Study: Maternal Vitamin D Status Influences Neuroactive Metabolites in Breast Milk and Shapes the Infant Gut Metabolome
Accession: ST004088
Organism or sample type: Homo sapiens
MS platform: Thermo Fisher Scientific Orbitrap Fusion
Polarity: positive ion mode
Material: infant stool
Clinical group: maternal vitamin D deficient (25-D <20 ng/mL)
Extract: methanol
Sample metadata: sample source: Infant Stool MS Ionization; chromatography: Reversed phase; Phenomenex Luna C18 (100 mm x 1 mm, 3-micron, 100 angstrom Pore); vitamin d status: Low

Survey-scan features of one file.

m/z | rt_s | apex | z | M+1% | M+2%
372.3027 | 2308 | 1.6e4 | - | - | -
371.3006 | 2312 | 8.0e4 | 1 | 24 | -
371.3652 | 2315 | 1.4e4 | - | - | -
371.3006 | 2317 | 5.9e4 | - | - | -
371.3444 | 2321 | 1.8e4 | - | - | -
371.2634 | 2322 | 1.9e4 | - | - | -
372.3018 | 2325 | 1.7e4 | - | - | -
371.3644 | 2325 | 1.6e4 | - | - | -
371.3007 | 2326 | 7.5e4 | 1 | 24 | -
371.3005 | 2334 | 8.2e4 | 1 | 24 | -
372.3035 | 2339 | 1.7e4 | - | - | -
371.3006 | 2341 | 8.0e4 | - | - | -
171.1016 | 2348 | 1.7e4 | - | - | -
372.3039 | 2349 | 1.5e4 | - | - | -
186.1853 | 2351 | 1.3e5 | - | - | -
371.3006 | 2355 | 8.4e4 | 1 | 24 | -
371.2615 | 2357 | 1.7e4 | - | - | -
371.3024 | 2357 | 5.6e4 | - | - | -
129.0546 | 2359 | 1.3e5 | - | - | -
129.0546 | 2363 | 1.3e5 | - | - | -
371.3003 | 2363 | 7.5e4 | - | - | -
371.2658 | 2363 | 1.6e4 | - | - | -
